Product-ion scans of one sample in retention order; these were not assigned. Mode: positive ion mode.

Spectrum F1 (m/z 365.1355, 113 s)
mz | INTENSITY
--- | ---
84.0474 | 0.05
122.0578 | 0.06
185.1194 | 0.06
188.0925 | 0.11
243.0929 | 0.05
265.0123 | 0.05
266.9022 | 0.04
281.1545 | 0.14
326.9919 | 0.05
327.2398 | 0.05
329.1735 | 0.11
340.2333 | 0.05
347.1833 | 0.05
365.1376 | 1.00

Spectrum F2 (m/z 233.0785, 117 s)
mz | INTENSITY
--- | ---
84.9578 | 0.07
100.9715 | 0.04
105.0316 | 0.06
123.0713 | 0.04
123.1118 | 0.04
125.9879 | 0.10
143.9964 | 0.06
145.0120 | 0.04
162.0189 | 0.05
163.0289 | 0.08
174.9932 | 0.04
181.0384 | 0.07
193.0000 | 0.05
233.0789 | 1.00

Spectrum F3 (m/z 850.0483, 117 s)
mz | INTENSITY
--- | ---
175.9877 | 0.09
236.9673 | 0.15
245.9369 | 0.11
248.9166 | 0.09
317.9477 | 0.10
319.9349 | 0.14
418.9652 | 0.08
452.9265 | 0.08
587.5609 | 0.08
675.9866 | 0.08
807.9944 | 1.00
808.9875 | 0.23
809.9978 | 0.08
850.0405 | 0.22

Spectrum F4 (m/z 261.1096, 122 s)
mz | INTENSITY
--- | ---
84.0443 | 0.11
86.0943 | 0.21
105.0322 | 0.10
161.1322 | 0.10
170.9922 | 0.08
179.0011 | 0.08
181.0019 | 0.10
185.9659 | 0.11
190.9806 | 0.08
191.0203 | 0.08
201.1859 | 0.09
209.0738 | 0.08
216.0977 | 0.09
261.1122 | 1.00

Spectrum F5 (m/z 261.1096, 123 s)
mz | INTENSITY
--- | ---
82.0641 | 0.16
84.9579 | 0.12
97.9694 | 0.13
101.9667 | 0.14
135.9434 | 0.13
142.0666 | 0.15
142.0870 | 0.21
158.0602 | 0.16
159.9704 | 0.14
202.0175 | 0.13
213.0711 | 0.18
219.0551 | 0.16
235.9610 | 0.17
261.1096 | 1.00

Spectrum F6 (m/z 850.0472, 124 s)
mz | INTENSITY
--- | ---
175.9866 | 0.08
216.9557 | 0.10
225.9280 | 0.08
228.9067 | 0.11
256.9771 | 0.09
289.9391 | 0.08
299.9249 | 0.16
386.9479 | 0.08
496.7604 | 0.09
523.9551 | 0.09
635.9733 | 0.10
675.9937 | 0.19
807.9976 | 1.00
808.9955 | 0.35

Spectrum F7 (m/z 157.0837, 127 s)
mz | INTENSITY
--- | ---
88.9515 | 0.12
101.0362 | 0.24
105.0191 | 0.16
109.0993 | 0.17
110.0939 | 0.34
112.0748 | 0.14
112.9490 | 0.11
117.0207 | 0.33
121.1026 | 0.21
128.9484 | 0.35
130.9817 | 0.14
139.9634 | 0.11
140.9592 | 0.18
157.0834 | 1.00

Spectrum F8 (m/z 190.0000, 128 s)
mz | INTENSITY
--- | ---
84.9593 | 1.00
100.9911 | 0.11
102.9701 | 0.14
105.0419 | 0.09
125.9851 | 0.13
132.0135 | 0.15
135.1113 | 0.09
138.9926 | 0.09
144.0004 | 0.13
145.0128 | 0.12
160.9708 | 0.17
161.0089 | 0.11
162.9686 | 0.09
188.0373 | 0.13

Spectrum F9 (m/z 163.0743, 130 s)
mz | INTENSITY
--- | ---
84.9590 | 1.00
100.0745 | 0.05
100.9707 | 0.07
102.9697 | 0.15
105.0323 | 0.71
117.9815 | 0.12
118.9786 | 0.07
128.0397 | 0.06
137.9559 | 0.05
140.0601 | 0.06
144.9552 | 0.06
145.0159 | 0.13
151.0604 | 0.07
163.0765 | 1.00

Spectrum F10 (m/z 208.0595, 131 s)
mz | INTENSITY
--- | ---
77.0398 | 0.13
84.9584 | 0.98
105.0319 | 0.39
118.9286 | 0.17
118.9444 | 0.34
124.9727 | 0.15
143.0012 | 0.32
146.9986 | 0.24
149.0615 | 0.13
157.0916 | 0.16
162.0575 | 1.00
163.0601 | 0.13
179.0045 | 0.15
181.0401 | 0.29

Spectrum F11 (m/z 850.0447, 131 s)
mz | INTENSITY
--- | ---
226.9190 | 0.08
227.9293 | 0.11
228.9067 | 0.11
245.9318 | 0.14
247.9293 | 0.09
250.9111 | 0.11
266.9311 | 0.08
359.9497 | 0.09
385.2258 | 0.09
563.9659 | 0.12
675.9744 | 0.08
808.0012 | 1.00
808.9942 | 0.07
809.0177 | 0.10

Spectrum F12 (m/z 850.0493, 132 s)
mz | INTENSITY
--- | ---
152.9995 | 0.10
207.9243 | 0.08
236.9582 | 0.08
245.9391 | 0.24
248.9132 | 0.09
348.9736 | 0.09
466.9215 | 0.07
543.9572 | 0.08
616.7800 | 0.08
655.9724 | 0.08
675.9722 | 0.16
808.0038 | 1.00
809.0107 | 0.24
850.0369 | 0.08

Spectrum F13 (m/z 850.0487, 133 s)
mz | INTENSITY
--- | ---
138.9057 | 0.05
164.9586 | 0.07
225.9364 | 0.05
227.9224 | 0.09
233.0704 | 0.08
246.9203 | 0.06
248.9187 | 0.08
322.9430 | 0.05
328.1334 | 0.05
460.8736 | 0.06
807.9427 | 0.10
808.0040 | 1.00
809.0088 | 0.23
850.0458 | 0.17

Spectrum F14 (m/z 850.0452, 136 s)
mz | INTENSITY
--- | ---
149.0586 | 0.06
212.9151 | 0.08
227.9184 | 0.08
228.9098 | 0.07
229.9243 | 0.08
249.9266 | 0.07
372.7349 | 0.07
391.0830 | 0.07
543.9521 | 0.07
577.9456 | 0.06
594.0114 | 0.06
808.0060 | 1.00
808.9919 | 0.18
850.0411 | 0.12

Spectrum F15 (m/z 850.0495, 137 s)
mz | INTENSITY
--- | ---
169.0177 | 0.08
176.9738 | 0.06
190.8666 | 0.06
245.9402 | 0.15
319.9304 | 0.06
320.9178 | 0.06
320.9451 | 0.07
326.8463 | 0.06
523.9629 | 0.08
676.9756 | 0.08
687.4886 | 0.07
807.8856 | 0.10
807.9944 | 1.00
808.9885 | 0.19

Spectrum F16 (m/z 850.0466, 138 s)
mz | INTENSITY
--- | ---
212.9144 | 0.05
227.9224 | 0.07
228.9207 | 0.05
245.0506 | 0.07
245.9371 | 0.12
266.9215 | 0.06
348.9693 | 0.06
543.9604 | 0.07
563.9700 | 0.15
675.9854 | 0.12
695.9849 | 0.06
807.7976 | 0.06
807.9990 | 1.00
808.9959 | 0.11

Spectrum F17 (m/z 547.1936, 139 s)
mz | INTENSITY
--- | ---
181.9442 | 0.09
197.0080 | 0.07
216.9326 | 0.12
233.0732 | 0.08
295.9398 | 0.08
296.8798 | 0.11
301.9070 | 0.07
306.1442 | 0.07
306.9508 | 0.09
310.9971 | 0.08
331.1085 | 0.08
337.1039 | 1.00
338.1238 | 0.08
388.0507 | 0.10

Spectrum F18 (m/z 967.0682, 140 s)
mz | INTENSITY
--- | ---
164.9623 | 0.10
225.0495 | 0.12
268.9016 | 0.12
381.8880 | 0.11
452.9041 | 0.12
477.9297 | 0.16
551.7908 | 0.10
630.8351 | 0.13
669.7450 | 0.12
699.8975 | 0.10
789.9981 | 0.19
797.4203 | 0.12
922.0233 | 1.00
923.2806 | 0.11

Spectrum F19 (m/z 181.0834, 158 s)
mz | INTENSITY
--- | ---
97.9681 | 0.16
97.9950 | 0.11
113.9642 | 0.27
120.0812 | 0.68
123.0443 | 0.26
129.0211 | 0.12
130.0468 | 0.12
131.0649 | 0.14
142.0548 | 0.14
142.9409 | 0.11
145.0777 | 0.13
150.0930 | 0.16
159.9690 | 0.27
181.0837 | 1.00

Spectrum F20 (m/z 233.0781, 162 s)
mz | INTENSITY
--- | ---
80.0501 | 0.45
82.0664 | 0.45
86.1218 | 0.46
99.0430 | 0.51
104.0684 | 0.51
131.0530 | 0.47
149.1061 | 0.44
163.1125 | 0.49
172.1340 | 0.63
186.1611 | 0.68
189.0260 | 0.43
209.1561 | 0.53
211.0594 | 1.00
216.1255 | 0.43

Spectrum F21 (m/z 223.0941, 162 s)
mz | INTENSITY
--- | ---
84.0794 | 0.17
96.0459 | 0.16
112.0877 | 0.14
122.0199 | 0.13
130.0645 | 0.09
139.9648 | 0.10
147.0818 | 0.09
159.0900 | 0.09
159.9650 | 0.11
167.0389 | 0.09
172.0719 | 0.10
182.9855 | 0.13
221.0453 | 0.09
223.0945 | 1.00

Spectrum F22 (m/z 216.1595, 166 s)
mz | INTENSITY
--- | ---
86.0590 | 0.49
87.0447 | 0.17
96.0869 | 0.09
106.0377 | 0.10
109.0640 | 0.07
129.0704 | 0.15
130.1193 | 0.14
169.0912 | 0.19
176.1202 | 0.09
183.0192 | 0.08
198.0925 | 0.17
198.1494 | 1.00
199.1553 | 0.16
216.1627 | 0.90

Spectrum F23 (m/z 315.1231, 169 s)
mz | INTENSITY
--- | ---
77.0355 | 0.03
86.0956 | 0.25
105.0329 | 0.31
107.0501 | 0.03
116.0678 | 0.04
131.0500 | 0.04
132.0991 | 0.04
149.0597 | 1.00
150.0651 | 0.07
157.1343 | 0.20
185.1281 | 0.11
211.0759 | 0.06
237.0889 | 0.06
279.1400 | 0.13

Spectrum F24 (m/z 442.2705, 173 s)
mz | INTENSITY
--- | ---
86.0950 | 0.04
121.0648 | 0.25
149.0593 | 0.36
206.1175 | 0.32
207.1230 | 0.08
212.1226 | 0.03
216.1447 | 0.04
217.1273 | 0.03
220.1322 | 0.04
233.0773 | 0.03
380.1704 | 0.04
422.2255 | 0.04
440.2662 | 0.05
442.2706 | 1.00

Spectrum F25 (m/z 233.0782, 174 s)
mz | INTENSITY
--- | ---
115.0779 | 0.11
120.0815 | 0.08
125.0945 | 0.08
133.0730 | 0.08
142.1224 | 0.09
147.0942 | 0.10
177.1035 | 0.09
179.0018 | 0.09
180.0636 | 0.10
197.0122 | 0.12
200.0607 | 0.14
209.0610 | 0.09
222.0887 | 0.08
233.0779 | 1.00

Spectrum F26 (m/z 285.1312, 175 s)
mz | INTENSITY
--- | ---
80.0211 | 0.22
81.0705 | 0.19
95.0464 | 0.14
95.0591 | 0.19
113.0609 | 0.15
123.0781 | 0.17
126.0539 | 0.23
186.0966 | 0.14
194.1194 | 0.23
223.1253 | 0.17
242.1815 | 0.18
247.1298 | 0.14
283.1678 | 0.16
285.1334 | 1.00

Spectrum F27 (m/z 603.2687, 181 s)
mz | INTENSITY
--- | ---
153.0211 | 0.05
171.0315 | 0.09
191.0353 | 0.05
209.0492 | 0.27
227.0591 | 0.46
228.0666 | 0.05
245.0686 | 0.49
246.0722 | 0.08
263.0807 | 0.33
307.1505 | 0.05
415.1664 | 1.00
416.1700 | 0.15
417.1618 | 0.04
433.1706 | 0.07

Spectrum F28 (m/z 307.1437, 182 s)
mz | INTENSITY
--- | ---
99.0796 | 0.02
110.0334 | 0.05
112.0486 | 0.02
113.0530 | 0.02
121.0994 | 0.04
136.0127 | 0.02
137.0454 | 0.63
138.0492 | 0.05
151.1097 | 0.02
153.0376 | 0.05
153.0938 | 0.02
289.1259 | 0.06
305.1346 | 0.05
307.1443 | 1.00

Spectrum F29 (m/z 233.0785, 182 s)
mz | INTENSITY
--- | ---
105.0338 | 0.11
105.9949 | 0.08
115.0073 | 0.11
128.0062 | 0.08
132.0335 | 0.08
158.0703 | 0.08
177.0231 | 0.08
181.0482 | 0.09
188.1434 | 0.08
189.0919 | 0.09
205.1250 | 0.09
217.1182 | 0.08
229.0458 | 0.08
233.0808 | 1.00

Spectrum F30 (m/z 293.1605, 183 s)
mz | INTENSITY
--- | ---
79.0561 | 0.09
81.0666 | 0.06
91.0468 | 0.06
129.0702 | 0.06
137.0455 | 1.00
138.0502 | 0.12
139.1129 | 0.06
159.0849 | 0.10
161.1046 | 0.07
175.0704 | 0.07
199.0280 | 0.06
246.0682 | 0.06
291.1202 | 0.09
293.1608 | 0.71

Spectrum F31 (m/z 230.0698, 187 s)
mz | INTENSITY
--- | ---
77.0378 | 0.09
105.0332 | 1.00
106.0363 | 0.14
116.9996 | 0.09
145.0173 | 0.08
149.0596 | 0.34
150.0627 | 0.26
160.9908 | 0.26
179.0022 | 0.26
197.0118 | 0.24
207.0545 | 0.11
215.0222 | 0.24
225.0654 | 0.10
230.0689 | 0.28

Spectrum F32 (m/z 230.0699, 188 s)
mz | INTENSITY
--- | ---
105.0336 | 1.00
106.0355 | 0.26
116.9991 | 0.07
145.0155 | 0.07
149.0596 | 0.37
150.0628 | 0.65
160.9924 | 0.19
179.0010 | 0.27
181.0364 | 0.08
197.0163 | 0.26
208.0589 | 0.07
215.0197 | 0.17
225.0645 | 0.16
230.0706 | 0.17

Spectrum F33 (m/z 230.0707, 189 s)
mz | INTENSITY
--- | ---
84.9626 | 0.43
105.0349 | 1.00
106.0345 | 0.44
116.0628 | 0.28
117.0272 | 0.28
118.0659 | 0.32
123.1131 | 0.27
149.0608 | 0.64
150.0630 | 0.35
151.0648 | 0.33
174.0944 | 0.28
200.1064 | 0.38
209.1338 | 0.28
217.0851 | 0.28

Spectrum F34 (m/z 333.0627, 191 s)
mz | INTENSITY
--- | ---
105.0326 | 0.15
106.0337 | 0.05
107.0456 | 0.08
120.0798 | 0.04
130.0633 | 0.17
131.0500 | 0.07
140.0976 | 0.04
149.0589 | 1.00
150.0623 | 0.06
176.0720 | 0.19
223.1187 | 0.07
290.1802 | 0.05
313.1251 | 0.04
333.0633 | 0.51

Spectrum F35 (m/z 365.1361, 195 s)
mz | INTENSITY
--- | ---
137.0935 | 0.05
145.0734 | 0.05
179.0001 | 0.05
189.1007 | 0.03
191.0646 | 0.03
209.0714 | 0.04
209.1180 | 0.05
219.1087 | 0.03
265.0360 | 0.05
345.2343 | 0.04
346.2116 | 0.04
363.2117 | 0.04
363.2559 | 0.05
365.1373 | 1.00

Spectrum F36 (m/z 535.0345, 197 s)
mz | INTENSITY
--- | ---
173.9633 | 0.13
183.9504 | 0.30
188.0745 | 0.80
293.9538 | 0.18
300.9860 | 0.13
301.9783 | 0.18
302.9894 | 1.00
303.9933 | 0.15
317.9915 | 0.16
347.9727 | 0.18
348.9772 | 0.65
491.0480 | 0.17
533.2943 | 0.21
535.0322 | 0.81

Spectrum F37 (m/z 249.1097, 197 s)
mz | INTENSITY
--- | ---
112.0727 | 0.11
120.0796 | 0.13
130.0652 | 0.10
137.0335 | 0.10
137.0609 | 0.11
145.0079 | 0.12
155.1134 | 0.11
178.0686 | 0.12
199.0641 | 0.23
206.0868 | 0.10
209.1181 | 0.11
214.0673 | 0.10
220.0125 | 0.16
249.1113 | 1.00

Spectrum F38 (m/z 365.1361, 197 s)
mz | INTENSITY
--- | ---
95.0852 | 0.07
109.1044 | 0.06
123.0411 | 0.05
133.0990 | 0.06
167.1108 | 0.06
179.0048 | 0.06
223.0108 | 0.05
243.1039 | 0.13
263.1205 | 0.04
307.2086 | 0.05
346.2736 | 0.04
363.1804 | 0.12
363.2087 | 0.11
365.1373 | 1.00

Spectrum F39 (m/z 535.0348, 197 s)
mz | INTENSITY
--- | ---
142.0677 | 0.21
183.9511 | 0.73
188.0715 | 0.44
201.9602 | 0.24
209.1951 | 0.18
219.0884 | 0.14
302.9865 | 1.00
319.9899 | 0.16
347.9779 | 0.26
348.9749 | 0.64
386.2693 | 0.15
409.1896 | 0.25
533.3232 | 0.17
535.0336 | 0.72

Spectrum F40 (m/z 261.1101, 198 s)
mz | INTENSITY
--- | ---
101.0597 | 0.10
105.0323 | 0.11
117.0727 | 0.08
119.0874 | 0.09
146.0542 | 0.10
168.0878 | 0.11
173.0590 | 0.10
188.0892 | 0.09
189.1027 | 0.08
200.0941 | 0.11
224.0997 | 0.09
235.0401 | 0.11
245.1886 | 0.12
261.1076 | 1.00

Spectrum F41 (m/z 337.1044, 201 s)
mz | INTENSITY
--- | ---
120.0822 | 0.01
130.0655 | 0.03
176.0739 | 0.05
192.1052 | 0.01
222.0743 | 0.04
230.0724 | 0.01
235.1271 | 0.01
247.0816 | 0.01
279.1592 | 0.01
290.1704 | 0.03
303.1117 | 0.01
320.2505 | 0.01
335.1836 | 0.13
337.1056 | 1.00

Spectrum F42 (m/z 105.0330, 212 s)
mz | INTENSITY
--- | ---
77.0378 | 0.33
81.0310 | 0.02
95.0484 | 0.10
105.0328 | 1.00

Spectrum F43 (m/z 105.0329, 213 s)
mz | INTENSITY
--- | ---
77.0378 | 0.21
78.0404 | 0.03
79.0507 | 0.02
95.0484 | 0.13
105.0326 | 1.00

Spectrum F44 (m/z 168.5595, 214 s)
mz | INTENSITY
--- | ---
77.0288 | 0.05
77.0370 | 0.06
96.9957 | 0.04
98.9732 | 0.05
105.0327 | 1.00
112.9906 | 0.20
115.0045 | 0.04
116.0065 | 0.07
130.9805 | 0.06
131.0008 | 0.11
133.0167 | 0.11
148.9877 | 0.15
157.0510 | 0.13
166.0565 | 0.05

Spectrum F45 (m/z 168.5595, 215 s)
mz | INTENSITY
--- | ---
84.9570 | 0.05
95.0512 | 0.09
105.0329 | 1.00
106.0331 | 0.08
111.0841 | 0.07
112.9891 | 0.07
113.9927 | 0.05
115.0053 | 0.15
129.9984 | 0.07
130.9989 | 0.09
146.9684 | 0.09
157.0544 | 0.11
160.9870 | 0.08
166.0537 | 0.13

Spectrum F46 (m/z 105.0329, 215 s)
mz | INTENSITY
--- | ---
77.0375 | 0.22
81.0323 | 0.01
95.0489 | 0.16
105.0330 | 1.00

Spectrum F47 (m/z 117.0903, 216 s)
mz | INTENSITY
--- | ---
88.0182 | 1.00

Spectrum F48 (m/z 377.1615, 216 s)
mz | INTENSITY
--- | ---
105.0319 | 0.19
149.0605 | 0.13
150.0620 | 0.06
160.9910 | 0.12
166.0878 | 0.05
172.9502 | 0.05
177.0095 | 0.05
177.0671 | 0.05
179.0023 | 0.14
197.0847 | 0.12
206.0874 | 0.08
258.0995 | 1.00
295.0838 | 0.09
375.2081 | 0.08

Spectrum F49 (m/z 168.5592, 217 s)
mz | INTENSITY
--- | ---
105.0335 | 1.00
106.0321 | 0.05
110.9746 | 0.19
112.9928 | 0.15
117.0919 | 0.14
145.0587 | 0.10
151.0613 | 0.10
157.0495 | 0.09
166.0590 | 0.30

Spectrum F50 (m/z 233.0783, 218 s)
mz | INTENSITY
--- | ---
83.0837 | 0.09
84.9594 | 0.19
105.0415 | 0.08
124.9897 | 0.08
130.0524 | 0.10
145.0610 | 0.11
191.8426 | 0.09
193.0962 | 0.10
201.0438 | 0.11
210.9528 | 0.10
214.0839 | 0.10
223.1191 | 0.13
227.0661 | 0.10
233.0799 | 1.00

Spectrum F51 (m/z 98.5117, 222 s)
mz | INTENSITY
--- | ---
82.0691 | 0.34
85.0221 | 0.31
87.0041 | 1.00
96.0081 | 0.71

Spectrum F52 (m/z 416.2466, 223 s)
mz | INTENSITY
--- | ---
91.0524 | 0.20
117.0669 | 0.20
141.0867 | 0.19
143.0930 | 0.17
157.0894 | 0.20
160.9923 | 0.19
169.0986 | 0.25
184.1133 | 0.43
194.1071 | 0.19
230.1239 | 1.00
242.1201 | 0.38
261.0975 | 0.19
379.3023 | 0.19
414.3388 | 0.30

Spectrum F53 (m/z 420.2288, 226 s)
mz | INTENSITY
--- | ---
130.0669 | 0.35
166.0877 | 0.34
180.0998 | 0.13
219.0932 | 0.06
220.0980 | 0.08
221.1070 | 0.10
233.1067 | 0.12
249.1342 | 0.08
277.1336 | 0.07
280.1166 | 0.17
291.1683 | 0.14
292.1707 | 0.06
295.1439 | 1.00
296.1469 | 0.26

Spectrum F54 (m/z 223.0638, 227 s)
mz | INTENSITY
--- | ---
105.0296 | 0.40
119.0843 | 0.32
134.0997 | 0.41
164.9855 | 0.20
170.0408 | 0.22
182.1282 | 0.20
186.9906 | 0.23
189.0190 | 0.31
190.9988 | 1.00
193.0974 | 0.21
207.0317 | 0.79
208.0294 | 0.30
209.0089 | 0.75
223.0615 | 0.56

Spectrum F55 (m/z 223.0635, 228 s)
mz | INTENSITY
--- | ---
94.0264 | 0.12
113.9842 | 0.14
144.0334 | 0.14
167.0354 | 0.12
169.0390 | 0.12
189.0218 | 0.16
191.0028 | 0.55
192.0035 | 0.19
196.9781 | 0.16
207.0299 | 0.27
208.0350 | 0.22
209.0108 | 1.00
214.9467 | 0.12
223.0622 | 0.40

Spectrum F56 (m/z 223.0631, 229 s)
mz | INTENSITY
--- | ---
139.0466 | 0.12
152.0401 | 0.10
163.0264 | 0.13
168.0820 | 0.13
169.0340 | 0.16
191.0026 | 0.36
201.0171 | 0.10
201.1007 | 0.14
203.1035 | 0.10
207.0310 | 0.35
208.0311 | 0.10
209.0159 | 0.56
210.0197 | 0.10
223.0624 | 1.00

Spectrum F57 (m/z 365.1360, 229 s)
mz | INTENSITY
--- | ---
95.0516 | 0.06
125.0996 | 0.05
137.0600 | 0.05
147.0777 | 0.05
147.1054 | 0.08
167.1245 | 0.06
183.0629 | 0.06
193.0550 | 0.06
202.1551 | 0.06
285.1479 | 0.06
323.1738 | 0.07
346.2713 | 0.24
363.1800 | 0.08
365.1367 | 1.00

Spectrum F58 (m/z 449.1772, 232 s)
mz | INTENSITY
--- | ---
86.0937 | 0.08
119.0816 | 0.07
137.0443 | 0.15
139.0326 | 0.06
149.0605 | 0.17
166.0875 | 0.13
220.0954 | 0.07
258.1458 | 0.07
285.0747 | 0.06
415.3146 | 0.08
429.2573 | 0.09
432.2603 | 0.06
447.2619 | 0.17
449.1794 | 1.00

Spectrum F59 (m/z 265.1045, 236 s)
mz | INTENSITY
--- | ---
95.0863 | 0.05
119.0868 | 0.05
141.0660 | 0.04
167.0912 | 0.06
185.0493 | 0.04
206.1138 | 0.06
213.1150 | 0.04
223.0668 | 0.06
227.0273 | 0.04
233.1311 | 0.16
241.0136 | 0.04
242.1392 | 0.20
250.1199 | 0.04
265.1068 | 1.00

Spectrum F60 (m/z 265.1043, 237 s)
mz | INTENSITY
--- | ---
83.0482 | 0.07
119.0004 | 0.09
136.0059 | 0.07
146.0570 | 0.07
149.0734 | 0.08
150.0085 | 0.07
160.9871 | 0.07
171.0137 | 0.08
197.0134 | 0.09
218.1530 | 0.07
233.1313 | 0.12
241.1499 | 0.08
255.1634 | 0.10
265.1022 | 1.00

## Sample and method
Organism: Homo sapiens
Acquired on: maXis
Preparation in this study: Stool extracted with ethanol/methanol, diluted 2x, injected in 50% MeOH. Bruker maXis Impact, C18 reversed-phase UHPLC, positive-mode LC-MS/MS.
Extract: 90% EtOH
Treatment: antibiotic use within <1 month
Material: stool
Clinical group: vaginal birth
Data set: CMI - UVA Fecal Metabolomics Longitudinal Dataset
